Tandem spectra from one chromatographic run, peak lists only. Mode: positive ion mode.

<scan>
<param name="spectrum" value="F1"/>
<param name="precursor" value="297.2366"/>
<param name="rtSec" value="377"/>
<mz_array>79.054 81.068 82.064 83.085 93.069 95.084 96.079 107.084 109.099 135.115 252.263 262.246 264.264 282.274</mz_array>
<intensity_array>552 783 453 543 493 1128 370 404 549 333 5419 331 4399 9999</intensity_array>
</scan>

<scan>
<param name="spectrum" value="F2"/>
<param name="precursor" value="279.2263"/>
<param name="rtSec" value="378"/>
<mz_array>67.051 79.052 81.069 82.064 83.085 93.069 95.084 96.073 97.097 107.085 121.099 184.070 252.262 264.262</mz_array>
<intensity_array>1280 1874 1154 1954 1714 3942 3325 1131 1394 1863 1577 1326 9999 9247</intensity_array>
</scan>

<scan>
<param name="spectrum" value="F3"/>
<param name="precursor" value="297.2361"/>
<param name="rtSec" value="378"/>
<mz_array>67.054 69.070 79.054 81.069 82.063 83.084 93.068 95.084 109.100 121.100 252.264 262.247 264.264 282.273</mz_array>
<intensity_array>364 370 571 1170 552 587 690 953 633 579 4375 450 3825 9999</intensity_array>
</scan>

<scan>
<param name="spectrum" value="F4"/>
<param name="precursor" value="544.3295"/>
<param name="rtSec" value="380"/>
<mz_array>86.095 104.105 105.108 124.998 142.937 184.069 185.073 233.075 258.107 337.098 338.103 526.318 527.321 544.329</mz_array>
<intensity_array>534 2344 147 506 115 9999 538 326 281 1427 173 422 170 2156</intensity_array>
</scan>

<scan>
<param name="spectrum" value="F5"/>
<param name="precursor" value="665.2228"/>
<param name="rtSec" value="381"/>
<mz_array>282.272 335.119 335.210 337.098 338.102 339.103 351.113 352.117 353.119</mz_array>
<intensity_array>123 122 124 6542 1315 182 9999 2297 308</intensity_array>
</scan>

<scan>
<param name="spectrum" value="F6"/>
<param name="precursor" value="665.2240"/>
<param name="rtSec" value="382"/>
<mz_array>335.116 337.098 338.102 339.102 351.113 352.116 353.121 663.413</mz_array>
<intensity_array>133 7597 1493 143 9999 1940 303 138</intensity_array>
</scan>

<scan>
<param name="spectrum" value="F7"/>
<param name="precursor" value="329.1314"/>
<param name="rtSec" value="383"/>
<mz_array>91.053 95.050 105.031 107.085 109.062 119.047 120.049 149.056 150.060 163.072 164.074</mz_array>
<intensity_array>373 145 2293 113 257 3623 262 9999 460 5375 464</intensity_array>
</scan>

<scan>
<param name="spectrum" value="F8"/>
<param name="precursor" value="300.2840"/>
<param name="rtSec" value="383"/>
<mz_array>67.055 81.069 95.082 121.098 171.078 187.108 199.109 252.265 254.279 264.265 265.268 282.273 283.277 284.288</mz_array>
<intensity_array>614 1321 791 649 671 3340 649 1949 2959 2295 629 9999 890 1243</intensity_array>
</scan>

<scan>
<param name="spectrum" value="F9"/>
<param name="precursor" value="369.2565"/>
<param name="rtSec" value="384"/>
<mz_array>81.033 81.069 93.069 95.048 107.082 119.084 133.098 147.114 149.131 151.109 165.125 249.217 277.210 324.282</mz_array>
<intensity_array>2374 1726 1787 1954 2398 2116 2398 1798 2164 9999 2751 2549 6918 2409</intensity_array>
</scan>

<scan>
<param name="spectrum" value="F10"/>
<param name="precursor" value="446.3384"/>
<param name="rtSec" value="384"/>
<mz_array>252.264 262.254 264.263 276.263 282.273 306.277 352.280 380.306 381.310 392.305 410.318 411.323 419.168 428.330</mz_array>
<intensity_array>926 835 1752 1676 2597 2030 1134 5268 917 2405 9999 2597 952 3266</intensity_array>
</scan>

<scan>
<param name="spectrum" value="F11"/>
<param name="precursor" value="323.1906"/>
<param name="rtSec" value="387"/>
<mz_array>109.003 136.996 138.000 155.007 211.068</mz_array>
<intensity_array>1018 9999 247 1373 439</intensity_array>
</scan>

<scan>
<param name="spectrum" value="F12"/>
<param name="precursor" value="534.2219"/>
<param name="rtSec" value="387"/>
<mz_array>105.031 113.057 149.056 150.059 193.081 194.084 347.101 351.136 417.144 477.357</mz_array>
<intensity_array>798 350 9999 939 1077 165 220 255 168 274</intensity_array>
</scan>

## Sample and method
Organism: Homo sapiens
Acquired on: maXis
Preparation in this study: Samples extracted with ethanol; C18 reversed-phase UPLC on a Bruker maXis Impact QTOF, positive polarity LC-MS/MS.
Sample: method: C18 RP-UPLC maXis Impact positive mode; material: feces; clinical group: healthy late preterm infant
